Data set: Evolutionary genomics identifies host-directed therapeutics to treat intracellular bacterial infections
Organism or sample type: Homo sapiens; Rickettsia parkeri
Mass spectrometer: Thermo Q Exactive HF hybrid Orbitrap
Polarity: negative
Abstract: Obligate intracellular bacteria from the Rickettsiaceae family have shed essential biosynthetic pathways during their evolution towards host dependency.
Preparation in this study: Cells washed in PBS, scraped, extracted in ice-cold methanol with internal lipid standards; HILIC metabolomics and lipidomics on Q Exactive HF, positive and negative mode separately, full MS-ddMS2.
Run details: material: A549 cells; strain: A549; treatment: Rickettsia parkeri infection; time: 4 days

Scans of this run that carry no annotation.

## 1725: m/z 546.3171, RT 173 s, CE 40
Peak m/z | RelativeIntensity
--- | ---
75.962 | 55
78.958 | 688
140.011 | 150
189.238 | 54
196.037 | 181
233.830 | 52
248.304 | 51
267.269 | 144
301.800 | 71
464.314 | 999

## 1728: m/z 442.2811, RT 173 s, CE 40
Peak m/z | RelativeIntensity
--- | ---
59.013 | 502
61.987 | 802
102.013 | 418
195.091 | 462
204.964 | 430
301.774 | 999
302.040 | 416

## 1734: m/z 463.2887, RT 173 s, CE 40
Peak m/z | RelativeIntensity
--- | ---
59.013 | 379
96.959 | 999
192.238 | 65
252.163 | 65
301.778 | 132
428.196 | 71
463.292 | 599

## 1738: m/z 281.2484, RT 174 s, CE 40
Peak m/z | RelativeIntensity
--- | ---
137.007 | 8
281.248 | 999

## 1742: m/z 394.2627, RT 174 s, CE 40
Peak m/z | RelativeIntensity
--- | ---
59.013 | 86
61.987 | 999
77.042 | 90
90.984 | 93
99.097 | 88
206.195 | 92
301.777 | 130
372.078 | 103

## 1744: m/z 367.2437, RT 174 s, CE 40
Peak m/z | RelativeIntensity
--- | ---
65.034 | 499
117.048 | 497
214.767 | 466
293.837 | 467
301.772 | 999
301.808 | 937
362.375 | 571

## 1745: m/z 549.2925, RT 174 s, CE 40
Peak m/z | RelativeIntensity
--- | ---
61.987 | 724
78.958 | 999
86.020 | 301
111.882 | 307
301.783 | 486
317.108 | 366
464.316 | 856
493.755 | 313
514.168 | 318
549.297 | 450

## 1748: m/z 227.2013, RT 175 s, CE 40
Peak m/z | RelativeIntensity
--- | ---
54.276 | 45
54.494 | 43
60.199 | 47
72.042 | 50
86.373 | 51
109.170 | 59
216.216 | 62
227.201 | 999

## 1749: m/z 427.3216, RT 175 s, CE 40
Peak m/z | RelativeIntensity
--- | ---
53.917 | 32
103.990 | 29
301.779 | 61
301.812 | 43
371.296 | 36
427.321 | 999

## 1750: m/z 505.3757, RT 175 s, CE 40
Peak m/z | RelativeIntensity
--- | ---
59.013 | 999
80.685 | 247
99.179 | 244
194.335 | 278
230.271 | 267
301.781 | 381

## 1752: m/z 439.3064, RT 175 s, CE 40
Peak m/z | RelativeIntensity
--- | ---
59.013 | 999
71.999 | 110
100.851 | 126
117.067 | 126
139.997 | 155
184.158 | 121
240.883 | 135
301.796 | 248

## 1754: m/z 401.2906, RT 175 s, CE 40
Peak m/z | RelativeIntensity
--- | ---
263.927 | 816
301.801 | 999
331.889 | 778
345.257 | 893
369.673 | 758

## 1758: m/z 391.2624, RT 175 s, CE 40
Peak m/z | RelativeIntensity
--- | ---
59.013 | 999
295.244 | 13
301.781 | 25
329.959 | 11
331.268 | 17

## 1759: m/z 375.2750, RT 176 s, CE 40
Peak m/z | RelativeIntensity
--- | ---
56.535 | 748
67.198 | 909
68.336 | 756
301.803 | 999
336.618 | 765

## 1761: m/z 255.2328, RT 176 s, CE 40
Peak m/z | RelativeIntensity
--- | ---
255.233 | 999
255.297 | 5

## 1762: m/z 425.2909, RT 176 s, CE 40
Peak m/z | RelativeIntensity
--- | ---
74.393 | 757
87.651 | 732
99.236 | 791
113.845 | 767
140.249 | 751
145.556 | 749
146.555 | 910
155.759 | 784
206.485 | 786
301.811 | 999

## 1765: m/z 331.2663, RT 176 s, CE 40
Peak m/z | RelativeIntensity
--- | ---
76.969 | 52
103.103 | 45
111.130 | 40
222.252 | 52
295.246 | 81
301.801 | 130
313.258 | 117
331.266 | 999

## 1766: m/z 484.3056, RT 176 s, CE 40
Peak m/z | RelativeIntensity
--- | ---
67.007 | 152
84.952 | 127
119.057 | 131
130.879 | 135
171.834 | 130
301.798 | 320
312.291 | 999
421.306 | 148
464.700 | 141
476.857 | 136

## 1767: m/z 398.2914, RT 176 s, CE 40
Peak m/z | RelativeIntensity
--- | ---
50.168 | 901
51.919 | 803
58.187 | 810
68.544 | 974
84.845 | 999
154.523 | 821

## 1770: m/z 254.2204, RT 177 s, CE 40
Peak m/z | RelativeIntensity
--- | ---
58.670 | 75
71.835 | 68
112.820 | 81
120.312 | 73
168.708 | 80
235.386 | 87
236.295 | 82
244.241 | 82
254.220 | 999

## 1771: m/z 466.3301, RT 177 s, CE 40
Peak m/z | RelativeIntensity
--- | ---
59.013 | 48
78.958 | 999
118.908 | 35
140.011 | 245
230.929 | 36
301.783 | 52
405.279 | 139
443.218 | 35
466.329 | 955

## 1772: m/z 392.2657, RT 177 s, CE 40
Peak m/z | RelativeIntensity
--- | ---
59.013 | 999
60.016 | 62
128.943 | 37
178.948 | 35
301.800 | 52

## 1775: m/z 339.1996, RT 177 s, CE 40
Peak m/z | RelativeIntensity
--- | ---
98.025 | 48
183.011 | 319
301.796 | 76
339.199 | 999

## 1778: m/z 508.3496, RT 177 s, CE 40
Peak m/z | RelativeIntensity
--- | ---
61.987 | 999
230.821 | 547
301.784 | 945
446.303 | 591
451.467 | 591

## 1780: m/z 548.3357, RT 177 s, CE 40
Peak m/z | RelativeIntensity
--- | ---
78.958 | 999
94.975 | 318
101.023 | 846
105.068 | 300
140.010 | 314
262.853 | 311
301.800 | 548
466.330 | 956
496.399 | 421

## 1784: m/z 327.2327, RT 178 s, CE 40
Peak m/z | RelativeIntensity
--- | ---
99.978 | 842
154.896 | 737
301.779 | 928
327.232 | 999

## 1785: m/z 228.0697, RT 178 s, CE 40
Peak m/z | RelativeIntensity
--- | ---
75.048 | 132
78.908 | 126
92.049 | 195
141.001 | 375
156.011 | 899
228.069 | 999

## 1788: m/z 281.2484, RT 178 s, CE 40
Peak m/z | RelativeIntensity
--- | ---
281.177 | 6
281.248 | 999
281.324 | 6
281.338 | 6

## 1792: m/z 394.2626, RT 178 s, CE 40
Peak m/z | RelativeIntensity
--- | ---
59.013 | 148
61.987 | 999
200.790 | 73
301.770 | 93
301.804 | 157

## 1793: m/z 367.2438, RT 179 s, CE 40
Peak m/z | RelativeIntensity
--- | ---
61.987 | 757
96.047 | 731
124.110 | 655
128.842 | 840
301.775 | 999
301.808 | 937

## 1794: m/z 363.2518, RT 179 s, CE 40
Peak m/z | RelativeIntensity
--- | ---
59.013 | 148
129.099 | 24
281.248 | 999
301.794 | 36
363.251 | 260

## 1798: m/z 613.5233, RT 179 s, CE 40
Peak m/z | RelativeIntensity
--- | ---
127.878 | 49
262.932 | 40
281.249 | 999
301.799 | 76
312.850 | 43
384.017 | 44

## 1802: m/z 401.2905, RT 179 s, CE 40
Peak m/z | RelativeIntensity
--- | ---
86.026 | 447
109.016 | 392
301.807 | 999
321.917 | 581
339.787 | 477
371.673 | 403

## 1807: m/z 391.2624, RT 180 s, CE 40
Peak m/z | RelativeIntensity
--- | ---
59.013 | 999
301.792 | 17
331.267 | 19

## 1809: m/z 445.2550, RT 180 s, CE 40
Peak m/z | RelativeIntensity
--- | ---
59.012 | 521
89.074 | 74
127.054 | 87
141.016 | 251
239.819 | 78
281.249 | 999
301.795 | 168
363.251 | 879

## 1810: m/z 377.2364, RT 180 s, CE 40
Peak m/z | RelativeIntensity
--- | ---
52.002 | 67
114.902 | 82
184.014 | 74
196.969 | 72
281.248 | 999
301.798 | 169

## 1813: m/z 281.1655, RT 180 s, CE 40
Peak m/z | RelativeIntensity
--- | ---
281.157 | 5
281.248 | 999
281.322 | 11

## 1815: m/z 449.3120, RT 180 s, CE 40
Peak m/z | RelativeIntensity
--- | ---
61.987 | 946
92.062 | 768
258.037 | 671
297.316 | 675
301.777 | 999
301.813 | 727
373.013 | 742

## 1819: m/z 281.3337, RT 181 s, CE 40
Peak m/z | RelativeIntensity
--- | ---
281.248 | 999
281.323 | 9

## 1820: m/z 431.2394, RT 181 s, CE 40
Peak m/z | RelativeIntensity
--- | ---
59.013 | 352
127.000 | 470
281.248 | 999
301.778 | 222
301.811 | 165
349.237 | 681
363.254 | 218

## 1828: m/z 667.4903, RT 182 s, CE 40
Peak m/z | RelativeIntensity
--- | ---
59.013 | 105
138.149 | 71
281.248 | 999
301.796 | 130
363.253 | 448
585.485 | 367

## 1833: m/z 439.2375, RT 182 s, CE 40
Peak m/z | RelativeIntensity
--- | ---
52.916 | 126
59.013 | 500
68.993 | 129
217.066 | 127
281.248 | 374
301.780 | 284
301.820 | 238
439.236 | 999

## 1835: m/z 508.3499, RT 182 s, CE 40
Peak m/z | RelativeIntensity
--- | ---
61.987 | 999
79.944 | 333
92.112 | 373
124.143 | 340
301.799 | 558

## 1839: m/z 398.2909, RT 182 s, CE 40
Peak m/z | RelativeIntensity
--- | ---
83.961 | 771
137.156 | 774
268.058 | 947
361.851 | 999

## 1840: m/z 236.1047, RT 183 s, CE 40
Peak m/z | RelativeIntensity
--- | ---
62.963 | 168
86.003 | 139
141.047 | 140
165.093 | 142
177.091 | 379
180.234 | 140
192.115 | 304
236.105 | 999

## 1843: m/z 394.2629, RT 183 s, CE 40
Peak m/z | RelativeIntensity
--- | ---
58.957 | 53
59.013 | 105
61.987 | 999
74.005 | 60
217.989 | 52
301.798 | 104

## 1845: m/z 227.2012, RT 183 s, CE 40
Peak m/z | RelativeIntensity
--- | ---
51.000 | 63
57.033 | 71
176.835 | 61
178.990 | 59
227.201 | 999

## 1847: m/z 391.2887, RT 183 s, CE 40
Peak m/z | RelativeIntensity
--- | ---
59.013 | 999
301.779 | 12
331.267 | 16

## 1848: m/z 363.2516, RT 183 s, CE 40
Peak m/z | RelativeIntensity
--- | ---
59.013 | 202
116.090 | 18
121.875 | 21
169.115 | 20
281.249 | 999
301.794 | 34
308.018 | 21
351.979 | 21
354.875 | 22
363.252 | 247

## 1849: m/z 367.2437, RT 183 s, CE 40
Peak m/z | RelativeIntensity
--- | ---
61.987 | 788
90.900 | 429
120.112 | 547
145.161 | 474
158.894 | 495
251.044 | 552
301.782 | 999

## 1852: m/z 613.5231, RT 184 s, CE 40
Peak m/z | RelativeIntensity
--- | ---
88.055 | 45
97.950 | 53
249.829 | 49
281.249 | 999
298.220 | 55
301.793 | 116

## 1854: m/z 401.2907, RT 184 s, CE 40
Peak m/z | RelativeIntensity
--- | ---
56.654 | 567
107.303 | 474
153.049 | 561
160.365 | 600
276.457 | 558
301.798 | 999

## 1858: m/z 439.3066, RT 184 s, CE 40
Peak m/z | RelativeIntensity
--- | ---
59.013 | 999
61.987 | 386
69.035 | 348
127.937 | 242
128.858 | 255
152.955 | 302
301.794 | 777

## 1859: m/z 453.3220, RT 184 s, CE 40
Peak m/z | RelativeIntensity
--- | ---
59.013 | 999
61.972 | 131
68.036 | 126
251.756 | 133
343.106 | 144
363.357 | 148
426.697 | 142

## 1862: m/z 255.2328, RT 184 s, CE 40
Peak m/z | RelativeIntensity
--- | ---
255.168 | 6
255.201 | 13
255.233 | 999
255.319 | 5

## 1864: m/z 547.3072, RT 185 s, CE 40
Peak m/z | RelativeIntensity
--- | ---
96.959 | 926
160.829 | 17
191.875 | 17
203.050 | 16
218.269 | 16
301.792 | 63
329.236 | 17
465.304 | 999
508.285 | 16
547.308 | 49

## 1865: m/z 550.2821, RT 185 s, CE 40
Peak m/z | RelativeIntensity
--- | ---
61.987 | 89
96.959 | 999
97.098 | 40
196.909 | 36
213.909 | 37
295.113 | 37
301.788 | 55
393.293 | 39
465.305 | 577
550.283 | 430

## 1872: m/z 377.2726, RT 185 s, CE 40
Peak m/z | RelativeIntensity
--- | ---
96.959 | 658
301.763 | 146
301.805 | 303
303.864 | 69
377.273 | 999

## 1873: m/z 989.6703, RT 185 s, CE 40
Peak m/z | RelativeIntensity
--- | ---
79.956 | 19
96.959 | 731
132.996 | 19
201.111 | 17
257.260 | 18
301.802 | 95
465.241 | 18
465.304 | 999

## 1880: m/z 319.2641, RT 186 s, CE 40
Peak m/z | RelativeIntensity
--- | ---
57.018 | 18
59.013 | 27
79.956 | 20
274.166 | 19
282.097 | 21
301.801 | 21
319.264 | 999
